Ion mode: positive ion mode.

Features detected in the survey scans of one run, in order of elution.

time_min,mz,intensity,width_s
15.63,579.567,3.2e1,4
15.63,523.510,2.3e1,5
15.63,495.480,1.2e1,5
15.64,568.588,4.2e1,6
15.64,146.989,2.9e1,5
15.64,605.584,2.9e1,4
15.64,631.609,2.4e1,7
15.64,102.510,1.0e1,6
15.64,470.477,9.1e0,4
15.64,551.546,2.7e1,13
15.64,138.983,2.5e1,3
15.64,286.916,1.6e1,5
15.64,601.567,1.4e1,6
15.64,710.671,1.3e1,6
15.64,500.524,1.0e1,3
15.65,145.964,3.3e1,18
15.65,546.511,2.5e1,7
15.65,555.576,2.1e1,5
15.65,586.548,2.1e1,3
15.65,643.610,1.6e1,6
15.65,256.926,1.2e1,4
15.66,614.575,2.6e1,9
15.66,644.618,2.5e1,5
15.66,535.523,2.2e1,5
15.66,453.806,1.9e1,5
15.66,485.504,7.1e0,5
15.67,662.657,4.2e1,10
15.67,574.542,3.2e1,8
15.67,610.630,3.1e1,2
15.67,927.269,2.7e1,4
15.67,589.561,2.2e1,8
15.67,482.485,2.1e1,4
15.67,542.574,1.7e1,4
15.67,587.541,1.5e1,6
15.67,700.663,1.4e1,4
15.67,712.676,1.2e1,5
15.68,600.565,2.4e1,9
15.68,647.634,2.3e1,5
15.68,516.452,1.2e1,3
15.68,481.477,8.2e0,4
15.69,146.986,2.8e1,4
15.69,658.631,2.4e1,3
15.69,544.495,1.6e1,6
15.69,716.199,1.4e1,5
15.69,136.026,1.2e1,3
15.69,207.023,6.1e0,6
15.69,632.626,3.7e1,4
15.69,563.557,3.1e1,4
15.69,539.538,2.9e1,4
15.69,569.592,2.0e1,4
15.69,102.094,1.6e1,3
15.70,223.997,3.7e1,7
15.70,616.588,3.4e1,3
15.70,635.651,2.7e1,3
15.70,549.531,2.4e1,6
15.70,583.609,1.7e1,4
15.70,692.714,1.6e1,6
15.70,492.465,1.3e1,5
15.70,519.475,1.2e1,4
15.70,124.963,6.1e0,4
15.71,609.621,3.3e1,4
15.71,565.552,3.1e1,8
15.71,591.584,2.8e1,4
15.71,607.602,2.8e1,5
15.71,537.534,2.6e1,11
15.71,523.510,2.0e1,5
15.71,453.781,1.6e1,4
15.71,149.028,1.2e1,3
15.71,156.996,1.0e1,3
15.72,141.000,4.6e1,6
15.72,625.648,2.0e1,4
15.72,256.925,1.1e1,4
15.72,765.451,8.1e0,4
15.73,650.655,3.3e1,3
15.73,621.621,2.8e1,5
15.73,678.688,2.5e1,4
15.73,688.672,1.8e1,5
15.73,100.963,1.3e1,10
15.74,593.602,3.0e1,5
15.74,556.601,2.7e1,5
15.74,514.537,1.7e1,6
15.74,114.016,1.0e1,8
15.75,624.657,4.2e1,3
15.75,548.526,3.9e1,14
15.75,494.486,2.5e1,5
15.75,549.522,2.4e1,4
15.75,241.893,1.6e1,4
15.75,518.493,1.4e1,3
15.75,655.612,1.2e1,4
15.75,114.020,1.2e1,12
15.75,721.659,9.1e0,4
15.75,526.540,3.9e1,7
15.75,630.619,2.5e1,5
15.76,508.487,3.2e1,3
15.76,676.672,2.8e1,9
15.76,496.497,2.7e1,8
15.76,101.012,2.3e1,2
15.76,611.645,1.9e1,3
15.76,149.032,1.3e1,3
15.76,455.436,6.6e0,3
